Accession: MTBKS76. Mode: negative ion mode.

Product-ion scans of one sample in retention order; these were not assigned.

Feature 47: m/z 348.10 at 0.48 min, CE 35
206.96; 1.000
207.98; 0.036
278.82; 0.032
290.79; 0.308
304.00; 0.970
305.00; 0.065

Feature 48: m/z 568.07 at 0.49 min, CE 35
206.98; 0.175
304.00; 0.191
347.79; 1.000
348.76; 0.047
432.85; 0.027
498.68; 0.060
500.09; 0.031
500.86; 0.065
508.86; 0.026
520.64; 0.086
521.77; 0.057
523.11; 0.062
524.76; 0.037
548.31; 0.032

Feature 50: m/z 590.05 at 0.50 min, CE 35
207.08; 0.564
304.04; 0.694
448.80; 1.000
449.76; 0.257
452.83; 0.129
520.38; 0.242
521.83; 0.265
522.83; 0.654
531.93; 0.703
532.86; 0.124
542.07; 0.126
542.98; 0.100
544.46; 0.161
545.71; 0.103

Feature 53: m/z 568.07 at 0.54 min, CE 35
207.00; 0.185
218.93; 0.037
303.96; 0.116
347.91; 1.000
348.91; 0.025
432.70; 0.045
498.57; 0.034
500.89; 0.079
508.93; 0.049
510.78; 0.021
520.91; 0.051
521.99; 0.035

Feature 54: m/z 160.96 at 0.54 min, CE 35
58.94; 0.044
81.14; 0.028
84.85; 0.021
88.99; 0.024
96.96; 0.063
113.11; 0.053
116.84; 0.085
117.97; 0.055
124.99; 0.392
129.00; 0.038
130.97; 0.088
133.07; 0.064
135.34; 0.030
160.96; 1.000

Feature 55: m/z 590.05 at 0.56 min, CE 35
206.99; 0.567
304.08; 0.755
305.09; 0.105
448.86; 1.000
449.82; 0.269
496.90; 0.144
520.87; 0.206
521.91; 0.094
522.85; 0.668
532.00; 0.555
532.95; 0.217
542.87; 0.214
543.76; 0.105
544.72; 0.099

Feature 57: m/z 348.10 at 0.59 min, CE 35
207.01; 1.000
208.13; 0.042
278.85; 0.048
290.81; 0.339
303.97; 0.979
305.04; 0.047

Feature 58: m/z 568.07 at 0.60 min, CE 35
206.92; 0.152
218.85; 0.087
304.17; 0.170
324.01; 0.022
347.82; 1.000
348.95; 0.050
431.71; 0.027
478.56; 0.022
498.94; 0.109
500.66; 0.071
508.79; 0.027
521.05; 0.107
521.77; 0.045
523.69; 0.076

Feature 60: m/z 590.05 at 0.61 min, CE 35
207.02; 0.631
304.11; 0.715
305.16; 0.265
448.94; 1.000
449.90; 0.148
462.75; 0.164
496.87; 0.215
520.15; 0.155
522.71; 0.975
531.83; 0.849
533.00; 0.331
543.50; 0.548
544.24; 0.127
544.98; 0.213

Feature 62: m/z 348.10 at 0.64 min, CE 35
206.93; 0.979
208.05; 0.058
278.82; 0.036
290.92; 0.308
304.00; 1.000
305.01; 0.065

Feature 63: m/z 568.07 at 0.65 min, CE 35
207.06; 0.198
219.00; 0.047
304.05; 0.147
347.88; 1.000
348.89; 0.031
500.69; 0.059
507.22; 0.025
508.90; 0.032
509.62; 0.025
510.75; 0.024
520.91; 0.025
521.72; 0.065
522.71; 0.031

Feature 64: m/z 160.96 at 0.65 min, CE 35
73.07; 0.031
87.37; 0.038
88.94; 0.066
96.83; 0.095
112.99; 0.078
116.95; 0.030
120.03; 0.019
125.01; 0.546
127.15; 0.020
129.02; 0.016
130.96; 0.110
132.02; 0.047
143.13; 0.078
160.95; 1.000

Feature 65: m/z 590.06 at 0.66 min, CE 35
207.02; 0.544
304.13; 0.795
305.09; 0.074
448.89; 1.000
449.93; 0.089
496.62; 0.093
520.54; 0.225
522.81; 0.916
531.98; 0.768
533.11; 0.081
542.17; 0.111
543.00; 0.103
543.81; 0.128
545.84; 0.079

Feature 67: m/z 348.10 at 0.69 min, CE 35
206.95; 0.860
208.08; 0.024
278.90; 0.029
290.91; 0.262
304.03; 1.000
305.09; 0.043

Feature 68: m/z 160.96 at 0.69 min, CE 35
80.88; 0.027
88.93; 0.094
96.95; 0.055
101.10; 0.030
114.96; 0.028
117.15; 0.023
118.94; 0.023
124.94; 0.647
126.78; 0.022
130.94; 0.166
133.29; 0.019
140.95; 0.023
142.98; 0.027
160.96; 1.000

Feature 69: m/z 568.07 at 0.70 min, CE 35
207.04; 0.298
218.95; 0.062
304.11; 0.135
347.84; 1.000
348.90; 0.045
432.51; 0.039
498.03; 0.023
498.79; 0.026
499.97; 0.033
500.79; 0.069
510.95; 0.023
520.48; 0.052
521.69; 0.051

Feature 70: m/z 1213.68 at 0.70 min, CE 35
1042.41; 1.000
1117.00; 0.403
1119.50; 0.617
1121.43; 0.431
1123.11; 0.286
1143.03; 0.367
1145.72; 0.307
1146.71; 0.564
1152.92; 0.616
1165.14; 0.500
1166.23; 0.270
1166.86; 0.255
1167.65; 0.342
1191.33; 0.613

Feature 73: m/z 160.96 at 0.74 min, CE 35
84.68; 0.038
89.19; 0.044
92.93; 0.034
97.05; 0.059
114.87; 0.051
116.85; 0.064
121.27; 0.032
124.94; 0.827
126.00; 0.053
129.62; 0.057
131.03; 0.078
133.01; 0.065
141.11; 0.037
160.95; 1.000

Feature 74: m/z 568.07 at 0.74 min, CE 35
207.10; 0.173
219.03; 0.026
304.04; 0.171
324.96; 0.029
347.81; 1.000
348.88; 0.048
432.47; 0.030
498.71; 0.091
499.79; 0.043
500.53; 0.102
520.83; 0.046
521.73; 0.083
522.81; 0.070

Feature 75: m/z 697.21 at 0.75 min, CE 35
347.89; 0.933
493.87; 0.172
537.90; 0.357
592.91; 0.572
599.31; 1.000
600.53; 0.246
601.45; 0.236
619.06; 0.560
628.68; 0.157
638.56; 0.239
640.65; 0.229
649.45; 0.155
651.71; 0.382
652.87; 0.264

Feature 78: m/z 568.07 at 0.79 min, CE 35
206.94; 0.259
218.89; 0.060
304.02; 0.184
347.86; 1.000
348.92; 0.036
432.82; 0.036
483.72; 0.060
498.73; 0.036
499.76; 0.031
500.76; 0.035
508.76; 0.061
520.90; 0.068
521.90; 0.050
523.87; 0.027

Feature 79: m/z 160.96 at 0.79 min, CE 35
92.93; 0.034
116.84; 0.077
117.75; 0.021
120.84; 0.027
124.94; 0.275
125.97; 0.087
129.90; 0.061
131.16; 0.072
133.04; 0.023
142.98; 0.054
160.97; 1.000

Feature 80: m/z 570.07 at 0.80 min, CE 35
207.07; 0.252
208.13; 0.077
220.85; 0.040
304.04; 0.163
305.10; 0.052
347.80; 1.000
348.85; 0.250
349.74; 0.080
416.55; 0.044
432.76; 0.038
500.94; 0.070
502.41; 0.112
512.89; 0.040
524.91; 0.056

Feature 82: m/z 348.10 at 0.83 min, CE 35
206.96; 1.000
208.08; 0.048
278.89; 0.036
290.89; 0.327
303.98; 0.973
304.99; 0.095

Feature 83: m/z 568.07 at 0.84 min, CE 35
207.09; 0.272
218.95; 0.055
304.04; 0.139
347.81; 1.000
348.84; 0.040
431.95; 0.030
432.79; 0.027
500.74; 0.106
508.82; 0.026
510.94; 0.061
520.74; 0.045
521.58; 0.083
522.75; 0.060
547.65; 0.038

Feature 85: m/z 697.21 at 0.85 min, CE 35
206.92; 0.117
304.30; 0.164
347.81; 1.000
537.93; 0.192
592.98; 0.673
594.15; 0.158
599.34; 0.810
600.42; 0.196
601.31; 0.159
618.93; 0.329
620.10; 0.146
638.79; 0.179
640.70; 0.167
652.96; 0.177

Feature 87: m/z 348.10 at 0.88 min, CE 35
206.94; 0.972
208.03; 0.035
278.97; 0.037
290.88; 0.298
304.03; 1.000
305.17; 0.054

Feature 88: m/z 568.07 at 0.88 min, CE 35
207.08; 0.131
304.11; 0.188
305.37; 0.023
322.77; 0.022
347.89; 1.000
416.00; 0.034
432.84; 0.051
440.66; 0.022
498.48; 0.029
500.81; 0.088
510.91; 0.022
520.78; 0.030
521.87; 0.085
522.99; 0.021

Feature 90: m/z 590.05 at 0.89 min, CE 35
207.00; 0.522
304.15; 0.854
305.10; 0.251
448.88; 1.000
450.00; 0.089
462.77; 0.133
496.87; 0.164
497.90; 0.113
521.05; 0.105
521.90; 0.142
522.80; 0.811
532.01; 0.842
533.15; 0.147
543.90; 0.179

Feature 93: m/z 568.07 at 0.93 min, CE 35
206.99; 0.247
218.99; 0.053
304.06; 0.167
305.02; 0.035
347.91; 1.000
498.52; 0.071
499.68; 0.061
500.71; 0.035
508.80; 0.069
520.69; 0.062
521.84; 0.074
522.94; 0.035
524.43; 0.031
548.73; 0.030

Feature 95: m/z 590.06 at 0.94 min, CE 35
207.09; 0.509
304.13; 0.780
305.05; 0.117
448.91; 1.000
449.98; 0.446
453.33; 0.096
497.33; 0.100
520.45; 0.260
522.81; 0.745
531.84; 0.601
532.83; 0.217
542.75; 0.175
543.82; 0.175
568.46; 0.085

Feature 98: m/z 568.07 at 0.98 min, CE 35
207.02; 0.270
304.08; 0.205
347.82; 1.000
348.84; 0.043
498.76; 0.033
500.94; 0.021
508.94; 0.040
510.74; 0.022
520.35; 0.056
521.67; 0.101

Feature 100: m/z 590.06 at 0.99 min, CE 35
206.91; 0.507
304.09; 0.698
305.15; 0.259
448.82; 1.000
449.93; 0.183
452.83; 0.168
497.03; 0.250
519.99; 0.126
522.18; 0.323
522.84; 0.797
531.93; 0.510
542.71; 0.254
543.81; 0.141
544.57; 0.162

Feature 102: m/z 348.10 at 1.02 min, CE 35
206.97; 1.000
207.99; 0.040
278.91; 0.030
290.83; 0.306
304.02; 0.959
305.17; 0.053

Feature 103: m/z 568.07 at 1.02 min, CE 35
207.00; 0.266
304.18; 0.236
347.75; 1.000
348.68; 0.053
484.83; 0.039
498.45; 0.026
500.34; 0.076
520.56; 0.064
521.60; 0.072
522.72; 0.068

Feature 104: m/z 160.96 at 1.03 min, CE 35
83.00; 0.034
84.68; 0.040
89.15; 0.020
104.22; 0.038
116.08; 0.047
116.90; 0.068
124.96; 0.629
127.04; 0.098
131.13; 0.025
132.19; 0.056
132.89; 0.048
133.72; 0.069
142.91; 0.022
160.96; 1.000

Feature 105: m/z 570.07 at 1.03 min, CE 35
206.98; 0.196
208.20; 0.067
304.09; 0.173
347.89; 1.000
348.87; 0.345
349.93; 0.129
432.51; 0.076
434.81; 0.047
501.01; 0.069
502.53; 0.141
510.75; 0.046
512.74; 0.066
522.84; 0.057
524.74; 0.053

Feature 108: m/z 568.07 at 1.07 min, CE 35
207.03; 0.217
219.07; 0.041
304.09; 0.162
347.91; 1.000
349.00; 0.026
431.39; 0.030
500.72; 0.062
508.87; 0.049
510.89; 0.028
520.82; 0.083
521.68; 0.100
522.73; 0.041
532.61; 0.026
538.62; 0.021

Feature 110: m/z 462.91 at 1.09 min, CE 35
163.01; 0.023
218.96; 0.057
220.89; 0.041
394.81; 0.086
403.85; 0.121
404.81; 1.000
405.91; 0.100
415.77; 0.052
416.89; 0.047
418.56; 0.022
444.46; 0.023

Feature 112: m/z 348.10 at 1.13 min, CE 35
207.00; 0.947
208.02; 0.029
278.89; 0.039
290.95; 0.294
303.95; 1.000
304.97; 0.055

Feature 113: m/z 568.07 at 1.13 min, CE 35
207.06; 0.242
219.16; 0.025
304.10; 0.154
347.88; 1.000
348.78; 0.046
430.59; 0.048
432.64; 0.051
500.62; 0.071
520.90; 0.078
521.77; 0.119
522.80; 0.083
523.76; 0.037
548.59; 0.027
550.03; 0.027

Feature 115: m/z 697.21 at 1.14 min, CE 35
206.99; 0.199
347.87; 0.562
537.78; 0.472
593.01; 0.698
594.07; 0.257
599.31; 1.000
600.39; 0.238
601.42; 0.361
618.99; 0.404
628.56; 0.219
640.80; 0.223
650.65; 0.268
653.05; 0.522
654.19; 0.276

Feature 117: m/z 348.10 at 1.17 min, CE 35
206.96; 0.949
208.04; 0.043
278.86; 0.031
290.89; 0.288
304.03; 1.000
305.08; 0.088

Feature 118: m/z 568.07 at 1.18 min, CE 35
207.01; 0.218
219.00; 0.047
303.99; 0.146
324.83; 0.036
347.81; 1.000
348.85; 0.045
430.66; 0.024
432.64; 0.047
498.87; 0.046
500.80; 0.084
521.85; 0.079
522.69; 0.077

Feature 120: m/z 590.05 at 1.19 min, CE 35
207.09; 0.642
304.01; 0.946
305.04; 0.119
369.99; 0.104
448.81; 1.000
452.60; 0.117
497.01; 0.114
520.64; 0.245
521.86; 0.144
522.83; 0.995
531.89; 0.872
532.96; 0.167
542.79; 0.136
543.79; 0.086

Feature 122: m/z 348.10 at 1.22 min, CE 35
206.99; 1.000
208.10; 0.039
278.88; 0.045
290.81; 0.311
303.98; 0.981
305.01; 0.045

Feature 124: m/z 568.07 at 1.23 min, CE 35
207.12; 0.188
303.93; 0.241
347.22; 0.090
347.91; 1.000
348.98; 0.052
484.88; 0.032
500.21; 0.045
500.86; 0.059
506.74; 0.035
508.86; 0.031
520.68; 0.043
524.41; 0.036
543.97; 0.032
548.82; 0.048

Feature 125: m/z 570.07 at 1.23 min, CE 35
207.01; 0.243
220.95; 0.062
304.18; 0.132
347.80; 1.000
348.81; 0.339
349.77; 0.083
434.93; 0.037
500.30; 0.045
502.00; 0.047
502.95; 0.058
512.81; 0.048
522.61; 0.087
523.78; 0.045
552.02; 0.027

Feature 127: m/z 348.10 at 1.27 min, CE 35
206.95; 0.987
208.07; 0.026
278.84; 0.045
290.80; 0.302
304.00; 1.000
305.05; 0.051

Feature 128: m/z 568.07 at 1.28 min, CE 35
207.05; 0.306
218.78; 0.031
304.09; 0.134
324.82; 0.056
347.76; 1.000
348.81; 0.058
415.73; 0.031
499.00; 0.072
500.69; 0.025
509.20; 0.037
510.76; 0.103
520.59; 0.056
521.88; 0.037
548.64; 0.079

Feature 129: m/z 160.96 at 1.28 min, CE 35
85.23; 0.021
88.96; 0.113
92.76; 0.034
100.85; 0.041
102.71; 0.019
106.99; 0.023
114.95; 0.033
115.90; 0.220
122.95; 0.025
125.02; 0.749
125.89; 0.122
131.02; 0.248
142.02; 0.025
160.77; 1.000

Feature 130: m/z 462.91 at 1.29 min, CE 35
160.97; 0.028
218.81; 0.060
220.78; 0.048
394.90; 0.034
395.64; 0.026
402.83; 0.038
403.80; 0.221
404.75; 1.000
405.82; 0.193
415.68; 0.099
416.71; 0.030
417.86; 0.027

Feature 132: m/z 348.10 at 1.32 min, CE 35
206.95; 1.000
208.10; 0.050
278.85; 0.030
290.85; 0.351
304.05; 0.947
305.15; 0.068
320.88; 0.020

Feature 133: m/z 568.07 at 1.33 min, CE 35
206.95; 0.174
218.97; 0.034
304.01; 0.161
347.89; 1.000
483.70; 0.029
498.57; 0.040
499.73; 0.022
500.73; 0.103
508.70; 0.041
510.68; 0.055
520.68; 0.038
521.76; 0.070
522.74; 0.039

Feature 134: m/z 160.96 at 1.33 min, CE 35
58.92; 0.033
71.93; 0.023
84.93; 0.052
86.92; 0.024
88.78; 0.043
89.94; 0.032
114.96; 0.036
118.02; 0.030
124.93; 0.437
126.83; 0.025
131.11; 0.024
140.89; 0.060
142.81; 0.059
160.92; 1.000

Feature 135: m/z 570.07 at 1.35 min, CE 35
207.11; 0.244
304.07; 0.186
305.17; 0.034
347.77; 1.000
348.85; 0.367
349.89; 0.073
434.85; 0.056
500.69; 0.122
501.94; 0.069
502.83; 0.145
510.92; 0.068
522.54; 0.077
523.65; 0.070
525.48; 0.037

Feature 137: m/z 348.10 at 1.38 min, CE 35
207.04; 0.904
208.11; 0.040
278.93; 0.035
290.88; 0.307
304.01; 1.000
305.07; 0.069

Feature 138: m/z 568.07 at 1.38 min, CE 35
207.04; 0.290
304.03; 0.131
324.87; 0.062
347.83; 1.000
348.87; 0.042
432.56; 0.032
483.09; 0.038
498.78; 0.040
499.84; 0.025
500.68; 0.024
510.73; 0.037
520.90; 0.050
521.88; 0.050
522.71; 0.042

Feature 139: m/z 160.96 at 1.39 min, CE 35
58.98; 0.049
78.08; 0.052
90.01; 0.049
92.79; 0.032
113.02; 0.092
117.15; 0.074
124.83; 0.541
126.83; 0.112
130.98; 0.130
132.93; 0.078
160.97; 1.000

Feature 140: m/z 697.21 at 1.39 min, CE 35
304.18; 0.229
347.79; 0.706
537.84; 0.232
581.78; 0.177
593.04; 0.830
599.36; 1.000
600.26; 0.401
601.28; 0.272
618.96; 0.224
629.39; 0.211
640.77; 0.181
651.79; 0.201
653.10; 0.345
653.92; 0.139

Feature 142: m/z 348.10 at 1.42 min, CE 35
206.93; 0.986
208.01; 0.043
278.92; 0.041
290.87; 0.339
304.04; 1.000
305.10; 0.066

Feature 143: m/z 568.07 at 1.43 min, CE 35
207.06; 0.200
218.90; 0.064
304.11; 0.133
347.89; 1.000
498.71; 0.046
499.84; 0.037
500.64; 0.030
508.73; 0.030
510.90; 0.041
520.79; 0.065
521.86; 0.046
549.75; 0.023

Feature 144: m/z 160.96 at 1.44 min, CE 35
73.00; 0.071
78.93; 0.028
85.15; 0.085
96.99; 0.084
116.69; 0.026
121.11; 0.031
124.98; 0.418
125.65; 0.058
126.62; 0.031
130.91; 0.150
131.79; 0.044
133.08; 0.127
144.15; 0.033
160.87; 1.000

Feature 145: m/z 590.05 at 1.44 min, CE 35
206.97; 1.000
207.98; 0.175
304.02; 0.988
305.18; 0.105
348.20; 0.140
448.84; 0.788
449.79; 0.113
520.75; 0.243
522.84; 0.701
531.69; 0.725
532.94; 0.262
542.71; 0.130
544.55; 0.228
572.76; 0.110

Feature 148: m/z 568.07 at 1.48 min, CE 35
207.00; 0.269
219.01; 0.053
303.93; 0.229
347.86; 1.000
348.89; 0.069
430.68; 0.031
433.04; 0.035
484.45; 0.040
499.87; 0.027
501.00; 0.038
510.68; 0.043
520.85; 0.033
522.79; 0.052
550.42; 0.031

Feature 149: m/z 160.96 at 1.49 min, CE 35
85.04; 0.049
88.99; 0.053
96.97; 0.076
99.24; 0.033
115.02; 0.060
115.86; 0.032
117.15; 0.025
125.05; 0.220
126.05; 0.043
126.95; 0.021
131.94; 0.029
133.27; 0.037
142.23; 0.026
160.89; 1.000

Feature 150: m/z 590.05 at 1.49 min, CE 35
206.98; 0.677
304.09; 0.701
305.16; 0.137
448.88; 1.000
450.04; 0.112
452.48; 0.105
462.74; 0.123
519.69; 0.108
520.54; 0.137
521.97; 0.190
522.92; 0.516
530.04; 0.065
531.86; 0.821
543.59; 0.164

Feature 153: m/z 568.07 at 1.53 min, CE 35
207.08; 0.177
219.01; 0.045
304.04; 0.198
324.89; 0.036
347.83; 1.000
348.81; 0.056
432.16; 0.030
432.83; 0.020
498.70; 0.031
501.04; 0.020
510.99; 0.047
520.58; 0.042
521.74; 0.064
522.83; 0.020

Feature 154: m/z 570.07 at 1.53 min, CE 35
207.01; 0.190
304.04; 0.175
347.86; 1.000
348.93; 0.308
349.89; 0.081
432.68; 0.095
500.66; 0.089
501.66; 0.045
502.89; 0.062
510.80; 0.066
522.54; 0.029
523.45; 0.094
524.87; 0.076
551.88; 0.032

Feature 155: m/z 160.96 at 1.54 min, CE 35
74.96; 0.062
81.02; 0.022
88.93; 0.024
92.75; 0.112
113.01; 0.022
117.23; 0.037
124.31; 0.026
124.92; 0.946
126.06; 0.037
129.05; 0.043
129.89; 0.049
131.27; 0.022
160.81; 1.000

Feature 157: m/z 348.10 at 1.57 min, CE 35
206.97; 0.942
208.06; 0.040
278.83; 0.034
290.81; 0.340
303.98; 1.000
305.03; 0.041

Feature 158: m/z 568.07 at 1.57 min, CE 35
207.01; 0.208
303.98; 0.159
347.79; 1.000
432.83; 0.031
498.73; 0.024
499.80; 0.040
500.67; 0.041
509.04; 0.028
520.61; 0.038
521.79; 0.060

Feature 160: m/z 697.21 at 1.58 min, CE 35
207.11; 0.128
304.00; 0.246
347.44; 0.213
348.11; 0.423
459.98; 0.121
538.11; 0.352
556.98; 0.119
593.12; 0.599
599.28; 1.000
600.33; 0.361
619.11; 0.234
640.72; 0.481
650.54; 0.167
652.98; 0.433

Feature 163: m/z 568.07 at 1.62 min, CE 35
207.00; 0.195
218.89; 0.032
304.06; 0.124
347.81; 1.000
349.09; 0.034
432.78; 0.065
498.81; 0.036
499.75; 0.039
501.09; 0.046
508.84; 0.032
510.84; 0.044
520.53; 0.105
521.86; 0.049
544.12; 0.022

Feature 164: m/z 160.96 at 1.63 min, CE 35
84.98; 0.042
88.91; 0.059
90.04; 0.019
93.02; 0.031
96.89; 0.144
115.04; 0.047
115.90; 0.062
117.95; 0.044
124.94; 0.573
125.86; 0.028
128.91; 0.022
143.26; 0.025
160.89; 1.000

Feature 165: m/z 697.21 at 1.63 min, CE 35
304.22; 0.251
347.92; 0.685
494.75; 0.257
540.96; 0.302
574.94; 0.269
593.11; 0.892
594.02; 0.403
599.31; 1.000
600.52; 0.497
619.02; 0.712
628.64; 0.260
640.68; 0.483
650.96; 0.432
653.02; 0.576

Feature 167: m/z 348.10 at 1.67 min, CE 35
206.95; 1.000
208.03; 0.048
278.93; 0.043
290.82; 0.311
304.02; 0.971
305.10; 0.083

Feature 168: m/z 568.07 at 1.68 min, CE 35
207.03; 0.176
219.07; 0.032
304.09; 0.144
324.82; 0.022
347.90; 1.000
348.85; 0.047
432.82; 0.049
483.91; 0.026
500.23; 0.065
501.10; 0.050
521.71; 0.067
522.58; 0.053

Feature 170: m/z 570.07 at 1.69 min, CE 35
206.97; 0.274
208.09; 0.037
220.98; 0.033
304.11; 0.161
304.93; 0.053
347.88; 1.000
348.96; 0.313
349.91; 0.066
433.79; 0.029
500.79; 0.168
502.63; 0.108
512.90; 0.047
522.75; 0.042
523.73; 0.096

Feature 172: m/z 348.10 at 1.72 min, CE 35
206.99; 0.999
208.12; 0.036
278.96; 0.034
290.87; 0.318
304.00; 1.000
305.08; 0.053

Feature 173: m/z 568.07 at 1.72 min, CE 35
207.07; 0.224
219.03; 0.048
304.06; 0.191
347.82; 1.000
349.13; 0.029
432.93; 0.032
498.62; 0.077
499.98; 0.029
500.73; 0.102
508.77; 0.055
520.85; 0.047
521.87; 0.078
522.96; 0.035
549.61; 0.028

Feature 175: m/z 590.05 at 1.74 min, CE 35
206.97; 0.632
304.00; 0.657
448.94; 0.692
452.37; 0.080
496.82; 0.164
497.77; 0.076
520.90; 0.102
522.05; 0.190
522.77; 1.000
531.82; 0.904
542.98; 0.075
543.79; 0.088
544.50; 0.140
545.88; 0.075

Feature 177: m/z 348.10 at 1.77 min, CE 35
207.02; 0.925
207.96; 0.036
278.93; 0.045
290.88; 0.344
304.00; 1.000
304.96; 0.064

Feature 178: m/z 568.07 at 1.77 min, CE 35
207.02; 0.155
218.98; 0.048
304.02; 0.209
347.80; 1.000
348.99; 0.079
416.79; 0.027
431.11; 0.026
498.46; 0.088
500.64; 0.061
508.84; 0.083
520.39; 0.031
521.89; 0.049
523.22; 0.027
550.72; 0.025

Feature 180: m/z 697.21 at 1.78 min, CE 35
303.96; 0.338
347.85; 1.000
537.93; 0.286
593.16; 0.888
599.27; 0.955
600.90; 0.221
601.58; 0.376
618.92; 0.356
638.75; 0.604
640.23; 0.395
640.85; 0.646
649.63; 0.231
651.56; 0.452
652.92; 0.563

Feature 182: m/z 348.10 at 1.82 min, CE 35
206.94; 0.917
207.96; 0.026
278.81; 0.040
290.82; 0.296
304.01; 1.000
305.06; 0.060

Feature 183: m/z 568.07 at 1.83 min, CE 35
207.08; 0.233
219.03; 0.035
304.11; 0.181
324.70; 0.029
347.79; 1.000
348.91; 0.045
432.74; 0.046
476.89; 0.021
498.77; 0.021
500.60; 0.079
510.99; 0.043
520.81; 0.066
521.72; 0.100
522.61; 0.039

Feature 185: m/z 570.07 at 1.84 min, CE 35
206.95; 0.161
221.12; 0.030
304.12; 0.089
305.05; 0.084
347.79; 1.000
348.91; 0.254
349.74; 0.075
432.76; 0.033
434.69; 0.030
501.06; 0.063
502.67; 0.075
511.80; 0.035
522.69; 0.051
523.87; 0.057

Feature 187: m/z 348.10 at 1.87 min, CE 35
207.03; 0.903
208.00; 0.034
278.92; 0.038
290.92; 0.303
304.02; 1.000
305.14; 0.037

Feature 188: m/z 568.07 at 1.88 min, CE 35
206.91; 0.219
218.93; 0.043
304.03; 0.143
323.47; 0.026
325.01; 0.028
347.93; 1.000
477.75; 0.020
496.81; 0.033
498.99; 0.038
500.41; 0.075
521.81; 0.071
548.94; 0.032

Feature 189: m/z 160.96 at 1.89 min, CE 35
73.17; 0.032
80.94; 0.034
85.12; 0.079
89.02; 0.118
92.85; 0.029
97.00; 0.128
124.91; 0.625
132.96; 0.034
160.89; 1.000
